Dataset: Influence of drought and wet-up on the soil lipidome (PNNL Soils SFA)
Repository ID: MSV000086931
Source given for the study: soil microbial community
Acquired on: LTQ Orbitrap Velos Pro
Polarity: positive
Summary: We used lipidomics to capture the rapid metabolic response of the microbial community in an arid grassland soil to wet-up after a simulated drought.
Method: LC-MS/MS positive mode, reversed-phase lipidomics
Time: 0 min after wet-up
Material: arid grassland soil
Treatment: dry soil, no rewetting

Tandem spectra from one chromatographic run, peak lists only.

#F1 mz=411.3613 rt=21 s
ms2:
  121.0507: 7
  163.0316: 6
  271.2006: 7
  275.2058: 13
  299.2700: 5
  309.2227: 6
  313.2783: 12
  327.1907: 8
  341.3008: 6
  351.2079: 8
  375.2765: 6
  383.3163: 6
  393.2554: 100
  394.2181: 13

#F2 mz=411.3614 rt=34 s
ms2:
  121.0718: 6
  253.2119: 6
  271.2202: 10
  275.2178: 19
  285.1187: 7
  287.1657: 5
  313.2957: 9
  327.3517: 12
  341.2446: 5
  351.1973: 6
  369.1035: 6
  393.2837: 100
  394.2563: 15
  411.3599: 21

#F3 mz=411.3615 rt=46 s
ms2:
  121.0867: 7
  163.0975: 7
  177.2232: 8
  255.2293: 7
  271.1880: 8
  275.1893: 20
  285.2355: 6
  313.2296: 9
  327.2976: 9
  351.1520: 8
  383.2859: 6
  393.2887: 100
  394.2358: 12
  411.3639: 21

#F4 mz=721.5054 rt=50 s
ms2:
  530.8538: 16
  569.4236: 20
  581.1669: 63
  637.3399: 18
  653.3282: 100
  665.3218: 27
  677.1271: 65
  678.0775: 15
  693.3593: 15
  694.5515: 22
  703.5331: 89
  704.5056: 38
  705.4981: 37
  711.9299: 21

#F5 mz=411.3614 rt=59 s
ms2:
  121.0353: 8
  191.2122: 7
  271.2689: 8
  275.2423: 15
  313.2928: 9
  327.1775: 11
  351.2136: 6
  355.2632: 7
  367.3218: 6
  369.2056: 8
  375.3451: 7
  383.2619: 11
  393.3578: 100
  394.3776: 18

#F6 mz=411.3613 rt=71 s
ms2:
  121.0539: 7
  135.0679: 7
  163.1442: 8
  231.0565: 6
  271.1597: 10
  275.1931: 21
  299.2165: 8
  309.1959: 8
  313.2638: 10
  327.2715: 14
  351.1349: 13
  375.3315: 7
  393.2729: 100
  394.2493: 14

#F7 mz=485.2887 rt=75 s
ms2:
  132.9888: 100
  147.0549: 12
  168.9499: 17
  333.0683: 21
  335.1524: 17
  351.1288: 54
  359.2025: 17
  403.1395: 8
  424.9335: 9
  427.1542: 8
  440.7661: 10
  458.7975: 9
  467.1949: 59
  468.2027: 11

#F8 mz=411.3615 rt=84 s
ms2:
  121.0741: 10
  163.1192: 7
  189.1151: 7
  271.1818: 10
  275.2081: 23
  285.2354: 7
  299.2839: 10
  313.1731: 12
  327.2551: 11
  351.1249: 9
  353.2113: 7
  383.3019: 8
  393.2563: 100
  394.2734: 18

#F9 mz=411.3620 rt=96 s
ms2:
  121.1015: 8
  191.1760: 7
  269.3015: 7
  271.1356: 8
  275.3340: 23
  285.1945: 6
  289.3235: 6
  313.2556: 9
  327.2579: 6
  341.2569: 8
  375.4607: 7
  383.3986: 7
  393.3181: 100
  394.2488: 12

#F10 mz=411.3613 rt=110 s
ms2:
  121.0455: 9
  257.1012: 6
  271.1758: 8
  275.2206: 22
  285.1367: 5
  287.1890: 7
  313.2224: 11
  327.2119: 8
  341.2034: 6
  351.2843: 8
  375.2669: 8
  383.2950: 10
  393.2773: 100
  394.2927: 10

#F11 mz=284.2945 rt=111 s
ms2:
  182.9247: 3
  221.1552: 3
  223.9669: 5
  225.1471: 2
  228.1990: 4
  230.9888: 4
  239.2286: 9
  242.1162: 4
  247.2611: 2
  248.2418: 8
  249.1650: 32
  266.1827: 67
  267.1692: 100

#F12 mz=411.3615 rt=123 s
ms2:
  121.0825: 12
  191.0991: 10
  271.0426: 10
  275.2031: 20
  299.2289: 7
  309.1997: 7
  313.2263: 8
  327.2373: 9
  351.2568: 7
  355.1468: 7
  375.2862: 7
  383.2186: 8
  393.2826: 100
  394.3032: 13

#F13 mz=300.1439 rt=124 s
ms2:
  123.0178: 5
  135.9274: 5
  209.0320: 6
  212.0900: 6
  228.2112: 5
  240.2940: 28
  240.9439: 48
  251.0144: 5
  254.2492: 6
  255.2955: 19
  258.1463: 12
  273.0559: 8
  282.1533: 99
  283.0495: 100

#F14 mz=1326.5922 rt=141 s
ms2:
  345.0574: 59
  431.1496: 62
  499.1420: 35
  517.1248: 100
  603.3962: 83
  671.3575: 38
  689.2271: 87
  775.4113: 77
  861.3168: 69
  947.4425: 58
  1033.4679: 54
  1119.4631: 40
  1205.7295: 41
  1291.5480: 72

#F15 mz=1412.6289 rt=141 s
ms2:
  345.1412: 45
  431.0573: 77
  499.1983: 46
  517.2335: 100
  603.2106: 82
  671.0803: 43
  689.3867: 82
  757.2767: 34
  775.4598: 61
  861.5748: 57
  947.5547: 41
  1033.4778: 41
  1119.5314: 52
  1377.7291: 62

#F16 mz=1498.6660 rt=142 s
ms2:
  413.0891: 37
  431.1932: 53
  499.2159: 46
  517.3385: 81
  585.3944: 29
  603.2483: 100
  689.4783: 49
  757.1361: 31
  775.4126: 61
  861.4310: 42
  947.6382: 33
  1033.5385: 47
  1377.6720: 35
  1463.8962: 46

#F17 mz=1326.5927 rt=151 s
ms2:
  327.0344: 37
  345.2239: 41
  431.2173: 72
  517.1630: 74
  585.2271: 44
  603.2824: 100
  689.2872: 84
  775.3410: 72
  861.3537: 49
  947.3644: 35
  1119.5637: 34
  1223.5414: 35
  1291.7715: 51
  1308.7792: 42

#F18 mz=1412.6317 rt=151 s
ms2:
  345.1517: 31
  431.2271: 32
  499.1393: 22
  517.2216: 64
  603.2650: 55
  671.3204: 22
  689.3214: 63
  757.3124: 23
  775.3771: 34
  861.3555: 38
  1033.5376: 23
  1291.5903: 26
  1394.8945: 40
  1412.6458: 100

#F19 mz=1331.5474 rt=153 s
ms2:
  729.4785: 49
  797.4548: 57
  815.4108: 44
  883.5103: 64
  901.4008: 78
  969.5649: 63
  987.5063: 56
  1055.5641: 100
  1073.4941: 49
  1141.6693: 68
  1159.7422: 61
  1227.6863: 94
  1245.6542: 68
  1313.8748: 54

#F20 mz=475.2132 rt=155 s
ms2:
  303.0074: 18
  345.0741: 8
  387.0543: 17
  389.0801: 59
  393.0903: 65
  401.2329: 13
  415.1363: 40
  431.1814: 14
  439.2899: 11
  443.1620: 76
  444.2428: 8
  456.2088: 15
  457.2338: 100
  458.2762: 18

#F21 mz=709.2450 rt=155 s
ms2:
  527.2530: 21
  528.2489: 14
  545.2282: 21
  627.1152: 64
  648.5283: 15
  649.3754: 55
  665.3902: 24
  673.4374: 12
  676.5046: 11
  677.4123: 25
  690.4302: 30
  691.4102: 100
  692.3216: 13
  700.2375: 11

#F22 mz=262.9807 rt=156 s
ms2:
  104.9918: 100
  180.9779: 7
  262.9819: 3

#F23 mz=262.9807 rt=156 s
ms2:
  104.9929: 100
  181.0342: 22
  189.1247: 4
  194.8777: 5
  201.2455: 4
  203.0862: 8
  204.9444: 11
  207.1098: 3
  217.2057: 6
  221.1120: 8
  227.2420: 7
  231.1013: 8
  235.0365: 6
  245.0472: 68

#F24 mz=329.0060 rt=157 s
ms2:
  104.9918: 97
  123.0412: 4
  137.0569: 10
  181.0831: 5
  183.0622: 10
  197.0779: 10
  247.0031: 100
  255.1197: 19

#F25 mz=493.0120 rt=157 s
ms2:
  104.9918: 35
  186.9949: 24
  247.0032: 100
  268.9979: 2
  329.0059: 15

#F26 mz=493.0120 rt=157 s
ms2:
  268.9325: 18
  328.9474: 76
  345.0719: 3
  407.2010: 3
  409.3358: 2
  410.9620: 100
  433.2181: 6
  457.1646: 2
  461.1371: 5
  475.2136: 17

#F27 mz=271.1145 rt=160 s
ms2:
  83.1152: 6
  123.0692: 15
  124.9865: 8
  136.9907: 29
  139.0034: 4
  181.0718: 6
  183.1265: 6
  197.0244: 100
  211.0980: 5
  225.1038: 6
  235.0705: 5
  238.1355: 4
  239.1155: 18
  253.1550: 25

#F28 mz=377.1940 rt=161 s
ms2:
  233.1165: 5
  240.0363: 9
  257.1166: 6
  275.1272: 10
  289.1427: 6
  303.1216: 6
  308.0990: 4
  313.1793: 3
  331.1894: 13
  341.1739: 11
  343.1899: 6
  345.1668: 3
  359.1839: 25
  377.1923: 100

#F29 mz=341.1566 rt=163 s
ms2:
  137.0093: 28
  180.9922: 32
  182.9978: 39
  193.0450: 61
  208.9943: 85
  211.0486: 20
  223.0378: 22
  249.0890: 17
  253.0662: 36
  267.0696: 57
  281.0689: 36
  284.9719: 20
  309.0842: 54
  323.1363: 100

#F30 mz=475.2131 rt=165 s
ms2:
  345.1554: 8
  387.2666: 16
  388.9350: 9
  393.0144: 10
  401.2591: 9
  415.1746: 60
  431.1253: 8
  433.0733: 13
  439.2357: 16
  443.1765: 82
  444.2256: 13
  456.2660: 9
  457.1971: 100
  458.2662: 14

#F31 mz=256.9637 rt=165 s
ms2:
  159.0255: 8
  181.0683: 27
  196.0690: 37
  197.0790: 33
  199.0237: 11
  201.1437: 10
  215.0589: 16
  221.0544: 9
  224.1508: 8
  225.0170: 39
  229.1774: 10
  238.1330: 11
  239.1301: 100
  240.0464: 12

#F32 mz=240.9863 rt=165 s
ms2:
  153.1550: 4
  177.0835: 6
  181.0596: 35
  183.1275: 8
  195.0775: 9
  197.1673: 4
  199.0728: 8
  204.9425: 11
  208.1588: 16
  209.1135: 34
  213.0868: 8
  222.1497: 14
  223.0645: 100
  224.2176: 8

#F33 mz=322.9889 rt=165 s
ms2:
  180.9780: 100
  191.0675: 3
  193.0833: 7
  209.0779: 4
  235.1303: 4
  240.9866: 12
  258.9966: 3
  263.1252: 7
  265.1046: 5
  265.1414: 4
  291.0822: 5
  291.1560: 15
  305.1364: 4
  322.9913: 17

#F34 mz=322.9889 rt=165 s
ms2:
  180.9383: 23
  193.1234: 15
  209.0274: 11
  221.0965: 12
  223.1832: 9
  235.1670: 15
  249.1245: 14
  263.0804: 51
  265.1556: 23
  277.2186: 11
  287.1098: 12
  291.0673: 57
  304.1562: 17
  305.1016: 100

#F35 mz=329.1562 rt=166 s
ms2:
  123.0099: 11
  136.9753: 38
  138.0666: 6
  165.0624: 6
  181.0497: 26
  182.9740: 41
  197.0062: 32
  237.1166: 7
  239.0960: 11
  246.9444: 23
  255.0410: 100
  259.1129: 7
  269.0747: 10
  311.1398: 29

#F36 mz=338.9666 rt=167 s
ms2:
  180.9779: 25
  209.0779: 6
  251.1250: 3
  256.9638: 100
  274.9745: 8
  307.1506: 6
  338.9690: 6

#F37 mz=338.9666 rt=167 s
ms2:
  137.0796: 17
  181.0269: 16
  193.0717: 16
  207.1128: 14
  209.0491: 46
  251.0985: 60
  256.9161: 27
  265.0745: 28
  279.1290: 50
  281.0771: 21
  293.1310: 16
  307.1259: 75
  320.1530: 26
  321.1495: 100

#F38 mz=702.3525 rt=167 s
ms2:
  598.3609: 22
  599.3961: 15
  641.3637: 11
  642.3264: 60
  643.2825: 14
  658.4540: 14
  666.4626: 12
  667.4194: 11
  669.4505: 14
  670.4076: 18
  672.3722: 12
  683.4633: 40
  684.4135: 100
  685.4123: 29

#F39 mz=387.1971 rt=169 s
ms2:
  123.0412: 17
  137.0574: 7
  138.0649: 8
  181.0832: 25
  183.0623: 47
  195.0284: 12
  195.0988: 27
  197.0780: 14
  249.0751: 8
  255.1198: 100
  341.1390: 8
  351.1549: 6
  359.1525: 9
  369.1654: 43

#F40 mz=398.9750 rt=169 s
ms2:
  193.0833: 4
  240.9868: 4
  255.1202: 3
  256.9641: 100
  267.1198: 4
  274.9747: 7
  381.1676: 4

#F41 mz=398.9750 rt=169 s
ms2:
  193.0933: 14
  195.0844: 11
  251.1502: 14
  255.1327: 22
  256.9393: 44
  267.1335: 27
  311.1751: 15
  325.2631: 17
  327.2683: 8
  339.1527: 19
  355.1957: 19
  367.1972: 16
  380.2145: 16
  381.1911: 100

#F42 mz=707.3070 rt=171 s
ms2:
  625.1710: 6
  645.3963: 5
  646.3408: 5
  647.2598: 41
  661.2458: 4
  663.3400: 12
  671.3816: 8
  675.2949: 100
  676.3455: 47
  677.3900: 8
  688.3745: 17
  689.3804: 64
  690.3339: 10
  698.3576: 5

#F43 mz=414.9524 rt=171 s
ms2:
  208.9877: 10
  255.0512: 12
  256.8930: 10
  267.0511: 7
  283.0854: 9
  327.1808: 11
  341.1479: 11
  353.0659: 7
  355.1784: 14
  371.1526: 11
  379.2062: 8
  383.1664: 11
  396.1840: 22
  397.1882: 100

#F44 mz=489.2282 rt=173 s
ms2:
  401.1254: 11
  415.2636: 9
  429.2148: 35
  431.1846: 9
  443.2793: 8
  445.2103: 10
  447.1206: 8
  448.1877: 7
  453.2743: 22
  457.2045: 50
  458.2163: 11
  470.3426: 14
  471.2381: 100
  472.2640: 13

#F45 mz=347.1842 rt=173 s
ms2:
  217.1217: 24
  235.1322: 10
  259.1323: 29
  261.1115: 13
  273.1115: 16
  277.1426: 14
  287.1273: 16
  289.1410: 6
  293.1530: 7
  301.1792: 8
  305.1375: 15
  311.1635: 29
  329.1739: 65
  347.1812: 100

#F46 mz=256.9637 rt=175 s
ms2:
  154.9283: 6
  167.0398: 7
  181.0317: 10
  196.0869: 6
  197.0963: 37
  201.1180: 13
  211.1304: 8
  215.1217: 8
  221.0236: 20
  225.1463: 16
  229.0524: 10
  238.2599: 16
  239.1095: 100
  239.9984: 56

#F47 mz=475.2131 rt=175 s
ms2:
  373.1334: 7
  387.3027: 10
  399.1778: 6
  401.2803: 6
  415.1720: 42
  416.1633: 13
  417.1772: 6
  433.1892: 9
  439.1651: 16
  443.1180: 14
  445.2614: 6
  456.2853: 10
  457.2388: 100
  458.1744: 10

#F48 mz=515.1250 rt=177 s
ms2:
  390.9602: 58
  445.0616: 84
  446.2258: 10
  447.0569: 24
  455.1705: 22
  457.2956: 7
  471.3083: 8
  479.2707: 19
  483.1961: 7
  485.0172: 8
  496.2360: 21
  497.2490: 100
  498.1252: 10
  515.1254: 89

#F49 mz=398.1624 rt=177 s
ms2:
  233.0112: 4
  240.9868: 3
  245.0839: 12
  256.9637: 100
  263.0950: 8
  271.0630: 7
  274.9744: 7
  289.0736: 32
  307.0844: 22
  325.0948: 5
  329.1414: 6
  357.1360: 44
  375.1466: 27
  393.1577: 7

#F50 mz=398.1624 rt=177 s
ms2:
  256.8882: 7
  357.1061: 100
  375.0716: 29
  379.1211: 4
  380.1827: 11
  381.1702: 6

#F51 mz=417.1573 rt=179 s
ms2:
  292.9570: 8
  331.0320: 19
  339.2038: 5
  347.0778: 5
  349.0673: 48
  355.1230: 13
  357.0660: 62
  358.0973: 5
  361.0691: 22
  373.1115: 19
  375.0269: 14
  381.2040: 12
  398.2689: 12
  399.1583: 100

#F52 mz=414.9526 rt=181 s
ms2:
  256.9628: 5
  291.0533: 3
  327.2626: 4
  339.2042: 4
  345.2209: 7
  347.1516: 14
  355.1554: 8
  357.1549: 6
  369.2141: 3
  373.2630: 3
  379.2609: 10
  396.2536: 13
  397.2407: 100
  398.1230: 3

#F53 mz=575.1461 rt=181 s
ms2:
  459.1512: 7
  461.1393: 5
  471.1754: 14
  513.1866: 43
  514.2852: 4
  515.2111: 56
  516.2264: 4
  531.2560: 6
  533.1436: 3
  539.3575: 10
  543.3151: 5
  556.5114: 23
  557.2557: 100
  558.2990: 6

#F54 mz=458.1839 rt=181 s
ms2:
  355.1624: 6
  361.1384: 3
  373.1248: 4
  396.1867: 16
  398.3075: 12
  399.1064: 11
  414.2487: 3
  417.1082: 100
  422.2502: 4
  423.2002: 6
  435.0945: 17
  439.3286: 5
  440.2336: 34
  441.1885: 16

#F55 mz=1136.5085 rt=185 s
ms2:
  240.9304: 52
  327.0321: 100
  345.1818: 29
  413.0838: 43
  431.1707: 33
  499.0563: 88
  517.1504: 45
  585.1692: 75
  603.1656: 54
  671.3455: 52
  689.2438: 42
  757.2363: 57
  843.4255: 23
  1118.6176: 42

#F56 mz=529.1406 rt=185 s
ms2:
  405.1397: 27
  459.1277: 48
  460.1930: 5
  461.1635: 20
  469.2748: 16
  475.3363: 7
  483.3069: 4
  485.2669: 4
  493.3254: 28
  494.3753: 5
  495.3920: 7
  510.3352: 15
  511.3211: 100
  512.3148: 8

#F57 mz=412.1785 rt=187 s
ms2:
  245.0840: 13
  263.0948: 10
  274.1064: 16
  303.0892: 68
  321.0999: 49
  339.1101: 11
  343.1643: 12
  343.1827: 12
  344.1924: 20
  371.1516: 100
  389.1623: 70
  393.2409: 18
  394.2441: 17
  407.1732: 18

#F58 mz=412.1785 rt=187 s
ms2:
  327.1912: 2
  341.1903: 3
  342.2363: 2
  343.2131: 4
  344.2228: 7
  367.2484: 3
  371.1755: 100
  377.2876: 3
  389.1179: 32
  393.2300: 10
  394.2632: 20
  395.2011: 9

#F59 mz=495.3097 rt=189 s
ms2:
  133.1008: 21
  135.1165: 35
  323.2360: 10
  341.1744: 13
  343.1895: 13
  375.2311: 12
  393.2409: 38
  409.2360: 10
  411.2514: 27
  421.2361: 10
  449.3050: 14
  459.2890: 37
  477.3001: 100
  495.3138: 91

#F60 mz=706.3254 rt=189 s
ms2:
  155.0695: 5
  173.0803: 100
  184.0743: 2
  259.1173: 3
  312.1568: 2
  470.1632: 2
  638.3370: 2
  688.3643: 4

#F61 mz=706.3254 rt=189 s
ms2:
  172.9831: 99
  258.9897: 41
  345.0393: 47
  431.1606: 27
  517.1735: 11
  638.3555: 10
  646.3356: 13
  670.4681: 17
  671.4108: 14
  674.5372: 11
  687.4209: 37
  688.4097: 100
  689.3752: 39
  697.5525: 8

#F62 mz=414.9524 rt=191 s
ms2:
  257.0047: 5
  327.1789: 5
  345.2126: 6
  347.2159: 9
  355.1548: 6
  357.2778: 5
  359.1704: 4
  369.3046: 6
  373.2466: 5
  379.2697: 11
  387.3186: 4
  396.2539: 15
  397.2367: 100
  398.1659: 5

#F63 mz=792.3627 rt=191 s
ms2:
  155.0707: 4
  173.0802: 100
  173.8964: 2
  265.3098: 2
  383.3967: 2
  623.2001: 3

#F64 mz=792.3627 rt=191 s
ms2:
  172.9496: 75
  258.9474: 40
  344.9904: 51
  431.1114: 25
  517.1663: 7
  603.2247: 6
  689.3097: 5
  732.4005: 11
  748.6008: 8
  756.3911: 13
  760.5186: 11
  764.4213: 6
  774.4276: 100
  775.3774: 18

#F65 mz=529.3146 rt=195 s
ms2:
  419.2576: 6
  437.2563: 13
  455.2556: 7
  459.1289: 7
  467.3257: 6
  469.2636: 13
  475.2970: 6
  477.2457: 21
  493.2738: 29
  494.5285: 6
  495.3555: 33
  510.3943: 6
  511.2927: 100
  512.3178: 8

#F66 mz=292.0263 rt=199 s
ms2:
  156.1737: 4
  167.2138: 4
  170.0782: 23
  180.2288: 5
  189.1356: 5
  194.1821: 5
  231.1724: 5
  239.1931: 11
  245.1577: 5
  246.1725: 5
  257.2857: 34
  273.1998: 52
  274.2688: 100
  275.1851: 75

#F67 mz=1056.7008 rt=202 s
ms2:
  950.6783: 5
  994.5494: 5
  995.4266: 7
  996.4951: 8
  998.5427: 9
  1012.7717: 22
  1013.7253: 7
  1020.6268: 8
  1024.5533: 16
  1025.6154: 6
  1027.6746: 5
  1038.6104: 100
  1039.6215: 32
  1048.1727: 5

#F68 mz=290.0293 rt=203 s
ms2:
  218.0291: 6
  219.1596: 9
  220.1703: 11
  229.1471: 12
  233.0513: 8
  234.1611: 8
  245.0536: 10
  254.1476: 10
  255.1384: 15
  258.0057: 11
  260.1952: 6
  271.0426: 27
  272.0839: 100
  273.1238: 68

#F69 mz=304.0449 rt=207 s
ms2:
  122.0809: 1
  183.1740: 28
  284.0390: 3
  286.0607: 1
  304.0455: 100

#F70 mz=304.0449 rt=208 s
ms2:
  183.1262: 100
  184.1964: 2
  285.1421: 11
  286.1495: 10
  287.1705: 3

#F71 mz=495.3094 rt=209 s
ms2:
  133.1007: 12
  135.1164: 19
  323.2361: 11
  343.1893: 13
  375.2314: 9
  391.2264: 14
  393.2407: 33
  407.2562: 11
  409.2368: 11
  411.2518: 26
  449.3041: 10
  459.2884: 23
  477.2993: 79
  495.3121: 100

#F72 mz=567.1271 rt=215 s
ms2:
  337.1638: 5
  436.2492: 7
  454.2890: 37
  468.3170: 14
  499.3484: 8
  507.3078: 11
  521.3392: 5
  523.3631: 7
  531.3442: 15
  535.2999: 7
  539.3375: 10
  548.3681: 23
  549.3079: 100
  550.3511: 10

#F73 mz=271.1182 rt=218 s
ms2:
  112.9237: 6
  186.8430: 6
  199.1353: 5
  201.1000: 5
  211.0640: 13
  213.1222: 10
  215.0736: 8
  225.1346: 10
  227.1204: 4
  228.9938: 14
  235.1383: 11
  243.0988: 26
  253.0008: 100
  254.0831: 11

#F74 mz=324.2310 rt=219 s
ms2:
  209.1197: 5
  221.1131: 8
  222.0889: 16
  240.0922: 6
  252.1484: 6
  253.1711: 5
  278.1529: 7
  288.2653: 12
  292.1957: 10
  296.1583: 12
  305.2718: 15
  306.1632: 100
  307.2313: 47
  310.3486: 7

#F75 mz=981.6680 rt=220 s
ms2:
  369.2984: 4
  482.4028: 9
  553.4124: 7
  595.4922: 19
  613.5268: 5
  624.4970: 13
  666.5443: 20
  692.5990: 3
  709.5984: 4
  737.5699: 83
  755.5490: 7
  850.6141: 100
  851.4418: 6
  963.7196: 17

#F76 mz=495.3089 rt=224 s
ms2:
  109.1008: 17
  133.1008: 23
  135.1165: 30
  323.2356: 12
  341.1748: 14
  343.1895: 18
  375.2317: 12
  393.2411: 39
  409.2359: 13
  411.2521: 24
  421.2369: 12
  459.2887: 33
  477.2996: 77
  495.3130: 100

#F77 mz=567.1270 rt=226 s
ms2:
  436.3169: 5
  454.3300: 27
  468.4133: 6
  498.3371: 4
  499.2948: 11
  507.2587: 10
  509.3543: 5
  530.3466: 5
  531.3718: 16
  535.4002: 5
  539.3776: 6
  548.3322: 33
  549.3585: 100
  550.3378: 6

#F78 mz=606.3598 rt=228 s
ms2:
  295.0851: 10
  394.1698: 15
  408.2167: 14
  493.2866: 39
  507.2919: 100
  521.2960: 11
  530.3292: 29
  535.3011: 23
  561.3986: 17
  571.3527: 9
  578.3356: 70
  587.4454: 5
  588.3611: 42
  589.3411: 12

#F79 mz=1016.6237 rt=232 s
ms2:
  592.5349: 3
  643.4451: 27
  661.4647: 100
  679.3828: 2
  833.7250: 2
  851.7081: 5
  972.6801: 2
  980.6963: 4
  998.6561: 44

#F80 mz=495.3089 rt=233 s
ms2:
  109.1007: 11
  133.1008: 17
  135.1165: 29
  341.1741: 15
  343.1896: 19
  375.2314: 11
  393.2414: 36
  409.2365: 13
  411.2523: 27
  421.2355: 11
  449.3043: 10
  459.2887: 32
  477.2998: 82
  495.3119: 100

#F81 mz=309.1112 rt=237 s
ms2:
  195.1426: 4
  225.1653: 3
  237.0748: 3
  239.1076: 5
  249.1697: 3
  251.0993: 3
  253.0500: 5
  263.1293: 5
  267.2463: 4
  273.2454: 10
  281.1531: 5
  290.1954: 12
  291.1310: 100
  292.1257: 11

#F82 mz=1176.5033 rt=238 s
ms2:
  662.4524: 6
  739.0773: 5
  746.4721: 4
  857.5182: 5
  1092.5811: 5
  1107.6487: 7
  1120.8468: 5
  1132.1730: 5
  1132.9196: 7
  1140.7203: 16
  1144.6382: 11
  1145.3047: 5
  1158.6696: 100
  1160.1285: 6

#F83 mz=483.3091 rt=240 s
ms2:
  107.0851: 16
  133.1009: 22
  135.1166: 53
  225.0756: 23
  243.1739: 18
  329.1743: 19
  391.2256: 16
  395.2571: 35
  397.2367: 22
  409.2359: 15
  415.2475: 21
  447.2895: 62
  465.2997: 99
  483.3118: 100

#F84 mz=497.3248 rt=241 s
ms2:
  133.1008: 33
  135.1166: 63
  239.0911: 41
  243.1735: 23
  289.1426: 22
  339.1943: 21
  343.1895: 21
  395.2573: 45
  405.2421: 23
  411.2521: 31
  429.2623: 22
  461.3045: 63
  479.3154: 100
  497.3297: 82

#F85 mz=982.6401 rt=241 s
ms2:
  201.1227: 26
  296.1961: 30
  314.2063: 24
  328.2468: 29
  356.2425: 29
  397.2431: 30
  425.2637: 67
  478.3007: 21
  496.3113: 31
  510.3564: 34
  538.3470: 42
  591.3850: 47
  609.3952: 100
  627.4051: 26

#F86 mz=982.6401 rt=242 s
ms2:
  558.4721: 4
  609.4274: 24
  627.4252: 100
  628.2335: 3
  641.4305: 3
  851.6085: 4
  964.6600: 17
  965.5696: 2
  982.6439: 3

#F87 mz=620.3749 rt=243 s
ms2:
  168.0764: 94
  185.1645: 17
  213.1593: 33
  267.1445: 24
  281.1601: 53
  295.1392: 66
  309.1548: 56
  390.2128: 28
  394.2075: 24
  408.2229: 100
  436.2183: 23
  479.2964: 20
  507.2914: 30
  521.3074: 25

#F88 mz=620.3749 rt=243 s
ms2:
  295.1236: 7
  309.1618: 11
  408.2447: 32
  422.2705: 9
  425.3293: 6
  507.3289: 100
  521.3229: 85
  535.3062: 30
  544.4046: 39
  549.3513: 20
  575.4324: 19
  592.3931: 95
  602.3555: 40
  603.3633: 6

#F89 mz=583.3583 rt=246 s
ms2:
  286.0820: 6
  385.2362: 19
  397.2849: 18
  456.3214: 4
  484.2840: 100
  512.3279: 7
  515.3101: 8
  538.3817: 20
  539.4010: 25
  547.4037: 6
  555.3508: 78
  564.4801: 11
  565.3700: 59
  566.3406: 5

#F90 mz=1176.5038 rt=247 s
ms2:
  662.5353: 7
  730.7449: 7
  863.6097: 6
  868.6826: 6
  878.7548: 6
  1118.8396: 10
  1130.5704: 8
  1140.7593: 23
  1144.5558: 9
  1153.7217: 11
  1158.6382: 100
  1159.6141: 12
  1166.9852: 7
  1167.8840: 16

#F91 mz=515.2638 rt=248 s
ms2:
  147.0302: 5
  153.0274: 9
  171.0405: 4
  299.0955: 5
  317.1673: 5
  333.1637: 10
  335.1579: 24
  351.1601: 18
  447.2425: 4
  455.0871: 4
  479.2225: 30
  496.6024: 8
  497.2788: 100
  515.2646: 5
